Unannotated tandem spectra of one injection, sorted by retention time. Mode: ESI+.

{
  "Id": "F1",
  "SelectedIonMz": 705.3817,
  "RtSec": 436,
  "ions": [[705.380,100.00],[703.426,8.78],[703.255,8.33],[702.463,8.04],[702.372,9.23],[702.300,7.59],[702.248,11.01],[701.389,8.04],[600.263,7.44],[592.390,7.59],[585.415,7.89],[545.270,7.74],[532.259,7.89],[469.311,7.59],[464.306,7.29],[446.162,8.63],[444.210,7.44],[438.261,8.04],[391.179,7.29],[336.126,8.18],[308.715,8.63],[297.163,7.44],[292.928,8.93],[284.330,7.59],[246.105,7.74],[229.076,8.18],[209.095,13.54],[201.057,9.23],[201.003,7.29],[181.126,7.74],[171.116,8.63],[166.077,7.74],[157.043,14.43],[147.124,7.89],[97.102,7.89],[97.041,9.38]]
}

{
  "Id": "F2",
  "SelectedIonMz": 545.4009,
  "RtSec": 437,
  "ions": [[545.401,100.00],[543.351,34.69],[527.332,3.69],[520.136,3.61],[517.991,3.52],[498.990,6.81],[498.493,6.57],[497.671,3.93],[491.445,3.93],[480.484,4.01],[469.756,3.77],[469.350,3.61],[447.303,4.09],[443.677,3.69],[397.295,3.93],[392.211,4.73],[375.180,3.52],[367.311,3.52],[330.958,3.93],[317.145,4.01],[313.201,3.85],[292.196,3.45],[288.195,4.89],[269.141,3.85],[255.170,4.01],[246.186,3.77],[236.161,7.13],[233.072,4.33],[221.059,3.61],[173.132,3.45],[171.126,4.17],[157.129,4.65],[139.125,3.52],[139.109,3.85],[135.124,4.01],[106.067,3.85]]
}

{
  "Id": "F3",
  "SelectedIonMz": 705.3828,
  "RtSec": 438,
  "ions": [[705.380,100.00],[703.477,6.83],[703.414,7.73],[703.355,8.76],[703.302,6.96],[703.142,7.48],[702.445,7.09],[702.382,9.28],[702.131,7.09],[701.398,6.83],[686.723,7.21],[651.025,7.60],[647.424,8.76],[629.177,6.32],[627.511,6.32],[586.451,6.32],[585.433,14.69],[538.289,6.96],[411.165,7.09],[404.073,6.32],[383.226,6.96],[353.173,6.70],[305.155,6.70],[284.128,6.57],[282.122,6.32],[216.104,7.60],[212.068,14.56],[196.140,7.09],[181.120,6.57],[177.111,6.19],[175.028,6.45],[167.115,6.19],[146.105,6.32],[135.043,6.19],[121.069,7.48],[117.071,6.57]]
}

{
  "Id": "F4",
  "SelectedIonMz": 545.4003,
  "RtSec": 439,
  "ions": [[545.400,100.00],[543.847,6.78],[543.352,27.25],[542.165,5.93],[528.306,5.69],[519.909,7.63],[509.937,5.45],[509.106,5.69],[503.325,6.29],[489.984,6.17],[481.479,6.17],[475.354,5.45],[473.455,9.92],[471.668,5.81],[463.684,6.05],[460.130,6.29],[445.326,5.81],[413.274,6.29],[411.327,8.59],[379.152,5.81],[370.967,6.41],[355.293,5.45],[322.207,6.17],[315.236,6.05],[313.271,9.08],[293.156,6.41],[244.167,6.54],[237.175,5.45],[236.164,6.90],[233.068,7.26],[232.210,5.69],[228.110,6.78],[198.082,5.33],[190.160,5.45],[175.009,5.69],[139.085,6.05]]
}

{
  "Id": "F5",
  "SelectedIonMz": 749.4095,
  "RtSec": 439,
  "ions": [[749.409,100.00],[747.494,8.65],[747.218,15.08],[746.462,7.76],[746.349,9.41],[743.895,9.11],[717.012,8.95],[633.307,7.31],[631.770,9.25],[629.462,10.30],[553.291,9.11],[549.264,7.31],[532.334,9.41],[498.305,11.34],[493.280,7.46],[479.331,11.19],[448.272,12.68],[441.247,13.73],[424.070,7.46],[388.280,7.46],[386.133,7.31],[383.237,8.06],[379.176,7.31],[363.298,7.17],[350.016,7.76],[345.133,7.31],[335.223,8.06],[301.087,7.61],[285.237,15.53],[205.111,9.25],[194.929,7.46],[193.127,7.61],[192.149,7.61],[174.113,7.31],[152.064,8.21],[119.086,7.76]]
}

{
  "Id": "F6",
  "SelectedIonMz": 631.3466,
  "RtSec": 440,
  "ions": [[631.344,100.00],[629.423,2.98],[628.324,3.82],[628.231,2.66],[617.292,2.84],[567.188,2.66],[513.405,8.72],[512.399,23.07],[511.395,57.42],[461.176,2.42],[460.447,6.71],[459.439,60.64],[454.345,2.56],[441.428,7.46],[425.214,2.47],[423.420,10.58],[421.399,2.80],[405.406,16.37],[388.401,2.89],[387.399,11.79],[338.293,2.52],[327.242,2.42],[318.204,2.66],[267.823,2.52],[194.085,2.98],[187.210,2.52],[180.148,2.89],[162.100,2.47],[155.103,2.38],[147.078,2.70],[141.060,3.03],[139.074,2.52],[111.058,2.61],[109.101,3.87],[103.016,3.03],[95.091,2.75]]
}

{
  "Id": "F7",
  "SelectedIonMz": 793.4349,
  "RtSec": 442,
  "ions": [[793.442,100.00],[791.233,5.87],[791.120,8.24],[790.341,8.14],[789.452,4.94],[758.451,6.08],[757.466,11.94],[726.417,5.87],[717.138,4.94],[702.426,5.87],[692.493,7.21],[677.325,4.94],[657.481,11.33],[603.291,4.94],[596.315,4.94],[566.970,5.05],[473.316,5.25],[465.224,5.15],[449.159,5.56],[441.232,5.15],[421.320,5.36],[379.091,4.94],[343.699,5.77],[310.175,5.25],[294.155,5.56],[269.128,5.97],[257.209,4.84],[252.168,5.87],[229.139,4.84],[223.064,4.94],[194.102,4.84],[163.156,4.84],[157.060,5.05],[149.099,4.94],[141.047,5.25],[133.066,5.25]]
}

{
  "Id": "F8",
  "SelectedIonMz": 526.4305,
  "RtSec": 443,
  "ions": [[526.431,61.18],[524.611,16.78],[524.252,23.43],[524.128,21.68],[524.069,20.28],[523.584,22.03],[511.409,18.88],[510.404,53.52],[509.402,100.00],[507.405,18.53],[490.221,17.83],[479.406,21.68],[456.193,20.63],[449.323,25.17],[413.201,17.48],[384.777,18.18],[351.033,16.78],[345.073,20.63],[328.201,25.88],[327.201,80.08],[315.279,28.32],[283.179,19.58],[266.880,17.48],[245.144,20.28],[222.146,18.18],[221.135,42.31],[218.191,22.73],[215.052,17.48],[198.113,21.68],[177.110,31.13],[177.016,16.43],[159.121,16.43],[135.121,21.68],[133.085,16.43],[131.089,17.14],[131.069,19.58]]
}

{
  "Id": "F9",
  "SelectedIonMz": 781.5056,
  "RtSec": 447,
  "ions": [[781.499,100.00],[779.523,82.96],[779.466,27.03],[779.398,75.34],[779.197,67.77],[778.482,36.01],[778.379,51.66],[778.199,27.95],[777.378,45.51],[777.263,25.12],[750.486,27.49],[749.508,32.69],[749.469,29.86],[748.475,39.33],[747.481,78.22],[705.246,32.69],[670.139,26.07],[603.462,32.69],[546.423,27.95],[441.246,71.58],[365.234,26.07],[363.256,24.65],[322.143,25.59],[317.278,25.59],[315.664,24.65],[313.272,49.76],[293.180,25.59],[282.162,26.54],[275.209,25.12],[201.138,32.23],[197.136,27.95],[194.044,26.54],[176.111,25.12],[171.113,47.39],[153.094,27.95],[127.042,27.03]]
}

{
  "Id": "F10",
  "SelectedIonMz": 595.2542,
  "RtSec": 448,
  "ions": [[595.253,100.00],[593.400,27.32],[593.165,6.71],[593.128,8.95],[592.472,6.95],[592.213,7.30],[592.145,7.42],[581.227,6.83],[576.420,6.24],[575.428,7.30],[567.254,11.31],[566.215,8.36],[557.190,6.24],[537.235,7.30],[536.233,34.62],[535.233,60.40],[516.383,6.24],[515.384,10.49],[507.232,12.37],[464.214,9.19],[463.213,6.60],[462.209,8.01],[435.212,10.36],[399.652,6.95],[366.225,6.01],[355.198,6.12],[348.037,7.78],[343.190,6.60],[291.254,6.71],[276.104,7.30],[257.208,6.01],[231.174,6.48],[228.155,6.12],[176.096,6.83],[135.054,6.12],[124.112,6.01]]
}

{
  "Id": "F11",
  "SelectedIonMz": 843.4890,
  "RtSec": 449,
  "ions": [[843.486,86.38],[841.523,8.54],[841.146,6.43],[841.134,4.75],[841.112,5.72],[840.524,8.36],[839.548,5.81],[839.499,12.50],[796.503,5.19],[765.505,16.99],[764.495,48.14],[763.493,100.00],[763.350,4.93],[707.432,6.07],[614.225,4.93],[597.374,6.07],[582.280,4.93],[561.447,5.72],[541.296,7.04],[535.278,11.97],[469.277,34.59],[373.109,5.81],[317.210,6.69],[306.108,5.28],[299.194,4.75],[286.252,4.67],[285.249,5.98],[243.111,5.19],[234.115,4.67],[233.227,5.02],[233.163,4.93],[206.048,7.31],[175.107,4.67],[161.126,4.75],[144.046,5.19],[137.058,5.28]]
}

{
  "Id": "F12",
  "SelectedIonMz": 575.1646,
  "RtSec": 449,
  "ions": [[575.164,84.28],[573.390,8.59],[573.300,28.49],[573.167,100.00],[572.174,12.43],[543.192,3.61],[542.195,5.90],[541.189,3.61],[540.200,5.33],[539.184,15.65],[538.192,4.87],[537.193,20.69],[535.200,4.81],[506.209,3.27],[505.208,5.84],[504.209,7.39],[503.210,33.13],[502.216,14.33],[501.213,52.15],[500.221,12.09],[499.212,17.14],[454.363,3.78],[453.356,7.68],[319.238,5.73],[307.255,4.93],[302.162,3.27],[283.132,11.06],[282.137,9.17],[281.136,19.54],[279.138,27.61],[276.226,4.70],[272.202,4.58],[257.199,3.44],[237.112,3.32],[117.030,3.32],[115.034,3.27]]
}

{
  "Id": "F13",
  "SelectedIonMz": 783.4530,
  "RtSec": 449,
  "ions": [[783.455,100.00],[781.505,38.60],[781.417,9.51],[781.203,7.69],[780.491,14.27],[780.208,8.67],[779.487,11.75],[779.204,7.69],[755.797,6.85],[750.479,14.40],[749.474,26.71],[748.475,26.71],[747.474,37.06],[745.184,6.99],[709.258,8.11],[655.215,6.85],[603.454,6.85],[513.205,7.69],[506.133,7.83],[485.790,7.55],[474.100,7.14],[461.535,7.41],[442.240,6.85],[367.406,8.67],[367.120,7.28],[357.220,6.99],[238.076,7.28],[212.149,9.09],[196.949,7.14],[188.069,8.11],[181.101,7.14],[178.047,6.99],[175.072,7.14],[163.115,7.14],[115.034,8.81]]
}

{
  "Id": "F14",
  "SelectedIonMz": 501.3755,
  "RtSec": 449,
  "ions": [[501.375,100.00],[499.324,7.41],[499.181,5.59],[498.336,4.79],[477.278,5.13],[475.102,5.02],[473.039,4.79],[469.285,5.59],[466.947,4.79],[464.211,6.04],[450.553,5.36],[430.210,6.84],[392.085,6.16],[388.087,5.02],[362.930,4.68],[362.070,5.02],[353.165,4.68],[346.320,5.93],[331.033,4.79],[310.150,5.36],[309.247,4.79],[299.198,5.36],[291.071,5.36],[270.026,4.68],[262.067,4.90],[252.127,5.82],[239.235,5.25],[210.119,4.79],[168.990,4.79],[158.048,5.36],[147.021,5.70],[145.063,5.59],[139.034,5.02],[127.045,5.70],[111.119,6.38],[111.081,4.90]]
}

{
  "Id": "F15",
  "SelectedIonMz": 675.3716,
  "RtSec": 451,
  "ions": [[675.371,100.00],[673.488,5.59],[673.403,19.63],[673.303,7.73],[673.224,6.30],[634.043,4.98],[606.486,4.98],[605.785,5.49],[604.410,4.88],[578.774,5.29],[567.281,5.29],[555.427,7.22],[536.272,4.98],[487.216,4.88],[460.211,4.88],[414.229,5.80],[396.333,4.98],[369.224,4.98],[299.141,9.16],[298.154,5.29],[297.146,9.77],[262.173,7.63],[262.122,5.29],[257.129,4.88],[219.102,4.88],[208.105,5.80],[205.092,5.80],[199.128,5.70],[173.090,4.88],[165.106,6.20],[163.031,5.29],[157.104,8.24],[109.103,4.88],[105.069,5.49]]
}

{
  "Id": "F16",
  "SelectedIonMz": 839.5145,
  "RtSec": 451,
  "ions": [[839.503,31.88],[837.327,8.50],[837.209,16.85],[836.315,13.11],[821.506,7.45],[808.302,7.75],[799.203,9.99],[787.497,7.75],[775.513,8.80],[765.505,27.42],[764.507,33.98],[764.049,10.13],[763.494,100.00],[753.419,11.47],[707.435,8.05],[643.323,7.75],[642.460,8.20],[562.437,9.99],[561.454,9.69],[542.285,7.45],[536.287,8.80],[535.284,16.69],[516.185,7.75],[470.271,9.99],[469.271,18.77],[469.219,8.50],[334.251,7.30],[311.263,9.39],[301.088,11.63],[273.178,7.90],[269.961,8.20],[226.954,9.69],[220.935,9.39],[211.209,9.09],[193.097,7.30],[166.082,7.90]]
}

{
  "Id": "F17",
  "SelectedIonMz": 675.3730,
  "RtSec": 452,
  "ions": [[675.369,100.00],[673.534,4.27],[673.421,11.40],[673.278,3.99],[673.211,4.42],[672.818,3.56],[672.450,6.27],[672.230,3.70],[671.438,4.99],[639.281,5.55],[636.218,3.85],[581.800,3.49],[561.232,3.78],[555.424,4.56],[511.382,4.42],[478.444,3.85],[469.152,3.85],[438.194,3.49],[381.264,4.20],[370.235,3.92],[369.228,4.06],[352.167,3.49],[350.152,6.77],[323.140,4.20],[318.130,4.42],[297.150,9.69],[264.104,3.42],[264.026,3.70],[204.136,3.42],[202.134,4.63],[181.082,3.92],[169.130,3.99],[158.078,7.20],[130.047,4.42],[120.081,3.78],[109.053,3.42]]
}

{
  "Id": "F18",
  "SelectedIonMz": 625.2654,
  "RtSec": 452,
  "ions": [[625.265,100.00],[623.364,18.60],[623.286,35.96],[623.214,12.40],[623.180,17.52],[622.362,9.45],[622.298,9.30],[590.219,10.39],[589.233,16.75],[580.226,10.70],[562.226,12.09],[561.211,11.79],[553.237,16.13],[552.230,13.02],[551.231,13.65],[544.224,8.68],[534.230,8.84],[533.269,9.15],[533.216,27.29],[525.238,8.99],[512.254,8.68],[505.218,10.85],[496.213,8.68],[476.244,9.92],[475.204,10.85],[463.374,17.98],[462.192,9.92],[445.363,14.26],[429.371,8.68],[427.358,9.77],[409.347,10.08],[326.102,10.54],[323.271,10.08],[315.136,9.30],[272.200,10.85],[147.115,11.94]]
}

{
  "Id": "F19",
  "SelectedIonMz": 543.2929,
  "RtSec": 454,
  "ions": [[543.290,100.00],[541.752,5.71],[540.117,6.48],[508.468,5.82],[489.993,5.16],[489.239,5.05],[480.493,6.59],[480.209,5.05],[471.426,7.47],[467.666,5.49],[457.057,5.93],[450.131,5.16],[439.346,5.16],[428.738,5.05],[427.235,6.04],[424.344,18.46],[423.344,47.02],[423.160,6.26],[420.095,5.82],[396.060,6.37],[390.218,6.04],[366.311,6.48],[366.206,5.16],[365.309,5.82],[345.240,5.49],[337.708,5.71],[334.199,5.49],[324.096,5.05],[284.189,5.16],[252.168,5.38],[245.063,5.27],[205.121,5.27],[195.177,5.49],[195.038,5.38],[164.144,5.38],[142.938,11.65]]
}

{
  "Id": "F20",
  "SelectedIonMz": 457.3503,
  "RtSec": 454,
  "ions": [[457.350,100.00],[450.760,5.60],[447.197,8.40],[438.152,5.47],[429.077,6.11],[424.402,5.47],[411.104,5.73],[404.257,5.85],[396.266,6.36],[396.210,7.12],[392.097,5.98],[391.108,5.47],[385.125,5.85],[374.147,7.64],[371.208,8.14],[362.718,6.36],[361.302,5.85],[345.140,6.36],[335.200,5.73],[333.690,7.76],[311.217,7.89],[301.136,5.22],[294.066,5.47],[284.111,7.38],[224.103,5.98],[217.206,5.47],[211.072,5.47],[206.051,5.22],[195.065,5.34],[162.024,6.36],[159.981,6.74],[147.079,5.73],[141.047,7.12],[129.006,5.73],[123.112,5.34],[102.992,5.85]]
}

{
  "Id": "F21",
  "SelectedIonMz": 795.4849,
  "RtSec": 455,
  "ions": [[795.482,100.00],[793.516,6.43],[793.469,18.41],[793.174,6.08],[792.147,7.78],[761.251,5.54],[759.263,8.31],[758.777,4.56],[711.380,5.90],[686.227,4.82],[659.374,4.56],[619.448,7.24],[612.453,5.72],[611.439,6.70],[611.265,4.74],[567.280,7.60],[500.106,5.36],[495.400,4.92],[477.365,5.09],[470.267,9.20],[469.276,28.52],[441.246,6.35],[428.067,4.82],[382.233,8.58],[349.202,7.06],[321.136,4.92],[313.276,5.72],[285.245,11.53],[231.156,4.92],[211.206,7.33],[210.142,4.56],[183.075,4.56],[159.134,4.56],[145.061,4.47],[136.062,4.65],[115.017,8.94]]
}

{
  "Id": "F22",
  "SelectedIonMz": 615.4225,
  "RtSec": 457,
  "ions": [[615.421,100.00],[613.409,13.29],[613.346,23.41],[613.245,13.49],[612.403,12.30],[611.314,10.12],[603.270,9.92],[601.761,10.91],[597.365,10.71],[595.457,13.89],[572.381,10.12],[544.303,15.67],[537.400,13.49],[537.362,11.31],[535.121,11.31],[507.365,11.51],[419.745,11.71],[411.355,11.71],[385.711,9.72],[358.187,10.71],[313.141,12.70],[312.233,10.12],[278.218,10.91],[277.183,10.12],[238.119,9.92],[229.139,11.90],[223.144,10.31],[215.149,9.72],[215.087,9.52],[196.129,9.92],[183.083,10.71],[177.109,10.91],[169.192,13.70],[163.111,15.08],[147.103,10.52],[134.057,9.52]]
}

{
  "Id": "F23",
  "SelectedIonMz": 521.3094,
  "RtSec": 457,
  "ions": [[521.304,4.47],[519.372,5.29],[519.317,4.71],[517.402,3.82],[504.221,4.31],[503.365,3.90],[500.587,3.98],[498.498,7.24],[487.181,3.66],[483.652,3.98],[483.341,3.58],[481.003,4.64],[470.722,3.98],[443.359,15.69],[442.360,26.42],[441.354,100.00],[433.524,4.39],[424.344,5.77],[421.365,3.58],[362.089,3.74],[336.097,5.04],[327.300,3.50],[321.054,3.66],[313.285,3.74],[296.049,7.32],[295.129,3.98],[267.068,3.74],[216.107,4.23],[215.149,3.90],[193.155,3.50],[165.076,4.15],[158.988,3.66],[156.063,3.58],[151.076,5.36],[93.070,3.58],[91.055,3.50]]
}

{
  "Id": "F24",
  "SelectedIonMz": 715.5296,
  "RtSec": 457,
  "ions": [[715.534,100.00],[713.441,9.74],[713.234,8.07],[713.107,12.94],[712.439,9.28],[712.287,9.74],[712.230,7.92],[711.441,10.96],[679.196,12.02],[645.177,8.37],[634.851,9.28],[617.452,11.41],[552.446,13.24],[534.426,8.07],[533.424,12.94],[531.770,7.92],[422.264,10.96],[421.249,11.72],[419.043,8.07],[357.164,8.98],[351.258,10.35],[329.171,8.22],[321.147,9.74],[295.148,13.39],[258.210,13.85],[257.212,15.83],[227.128,14.92],[219.060,10.66],[193.136,8.07],[158.103,7.92],[155.095,8.53],[107.086,8.53]]
}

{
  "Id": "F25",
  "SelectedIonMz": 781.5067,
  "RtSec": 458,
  "ions": [[781.508,100.00],[779.994,0.77],[779.497,1.13],[779.442,0.66],[779.182,0.86],[779.002,0.97],[778.495,0.68],[777.709,0.50],[764.506,0.56],[619.458,0.90],[603.465,0.77],[601.442,0.64],[556.297,0.59],[554.305,1.29],[553.297,3.01],[470.282,2.32],[469.277,8.28],[448.297,0.66],[335.216,1.29],[285.245,0.98],[211.208,0.92],[123.118,0.61]]
}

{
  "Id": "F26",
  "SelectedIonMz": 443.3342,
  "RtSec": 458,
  "ions": [[443.334,100.00],[441.323,5.02],[441.261,12.27],[441.234,5.02],[427.305,4.80],[426.084,5.02],[425.320,4.91],[423.365,5.02],[399.235,4.69],[394.236,5.91],[392.216,4.69],[377.191,4.69],[375.122,4.80],[371.078,5.02],[363.677,7.26],[357.215,4.69],[352.358,4.91],[338.158,4.91],[336.272,5.02],[314.145,4.69],[311.249,5.47],[308.212,7.26],[300.156,5.02],[295.088,5.58],[287.192,4.80],[286.131,5.36],[275.113,4.91],[267.153,6.25],[262.186,5.36],[247.130,4.57],[229.145,5.80],[211.075,5.25],[152.056,6.14],[135.082,5.36],[129.069,7.81],[119.021,4.91]]
}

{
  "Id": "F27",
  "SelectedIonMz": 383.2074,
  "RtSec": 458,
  "ions": [[383.211,100.00],[376.211,5.85],[373.747,5.98],[368.309,8.91],[365.167,20.87],[358.180,7.71],[352.302,6.38],[349.238,6.52],[349.166,14.62],[348.159,17.42],[347.152,39.77],[329.141,8.64],[326.299,14.62],[295.095,6.12],[284.135,7.84],[283.114,13.29],[272.055,6.52],[271.064,6.38],[269.226,5.85],[266.282,7.98],[260.205,6.25],[258.205,5.98],[257.209,10.50],[257.113,7.98],[227.023,5.98],[221.080,6.78],[195.029,14.49],[191.039,6.38],[183.179,10.11],[165.070,7.45],[156.058,9.17],[153.020,5.72],[149.142,7.45],[145.099,6.92],[133.099,6.38],[131.101,6.52]]
}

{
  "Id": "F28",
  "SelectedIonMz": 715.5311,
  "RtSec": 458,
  "ions": [[715.532,100.00],[713.209,25.42],[713.140,13.31],[713.077,18.53],[712.284,26.37],[711.448,13.31],[679.215,14.49],[673.480,17.33],[672.224,16.15],[647.422,17.33],[618.767,12.83],[618.464,18.29],[617.465,39.67],[551.426,14.01],[533.406,15.44],[493.192,12.12],[432.074,14.01],[427.984,12.12],[421.254,13.31],[419.700,14.49],[385.152,13.06],[352.149,14.01],[348.157,18.53],[315.918,13.78],[307.224,12.59],[299.141,12.83],[257.213,17.33],[245.222,12.35],[236.151,13.78],[206.060,14.97],[199.035,13.54],[191.141,12.12],[183.175,12.83]]
}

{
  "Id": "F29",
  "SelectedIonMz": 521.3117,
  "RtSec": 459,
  "ions": [[521.311,4.71],[519.786,3.09],[519.360,13.42],[519.133,4.92],[518.366,5.97],[518.279,3.30],[503.597,3.09],[503.316,3.79],[498.495,3.86],[486.149,3.30],[469.199,3.79],[464.121,3.44],[443.359,10.53],[443.077,3.16],[442.359,26.90],[441.354,100.00],[428.095,3.02],[419.137,3.02],[416.509,4.00],[390.247,3.51],[381.284,4.99],[376.148,3.37],[371.193,4.07],[366.175,3.02],[344.272,3.02],[329.124,3.44],[319.149,4.43],[301.180,3.72],[260.115,3.16],[257.245,3.37],[220.205,3.23],[217.197,3.16],[187.033,3.44],[127.115,3.09],[105.075,3.30],[100.076,3.93]]
}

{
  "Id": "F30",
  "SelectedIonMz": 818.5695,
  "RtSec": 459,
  "ions": [[818.567,100.00],[816.498,9.62],[816.186,13.79],[815.501,13.79],[815.206,16.52],[815.135,21.23],[814.494,9.44],[802.519,11.07],[800.357,11.25],[783.179,11.43],[781.221,10.16],[779.232,12.52],[771.419,11.07],[751.479,13.61],[750.447,29.22],[749.434,44.29],[749.246,11.43],[741.498,9.98],[639.417,11.80],[546.153,9.80],[543.338,9.62],[543.299,15.25],[542.324,15.61],[522.221,10.53],[501.349,9.98],[497.299,18.51],[362.225,10.16],[285.245,18.87],[280.153,9.98],[250.108,9.98],[239.235,10.16],[220.104,10.89],[157.069,10.16],[155.068,11.80],[109.066,9.98],[98.062,11.07]]
}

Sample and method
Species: Cyanobacteria
Mass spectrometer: maXis
Preparation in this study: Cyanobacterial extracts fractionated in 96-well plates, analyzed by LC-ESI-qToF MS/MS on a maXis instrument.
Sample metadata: method: LC-ESI-qToF MS/MS, maXis
Title: Cyanobacteria
Repository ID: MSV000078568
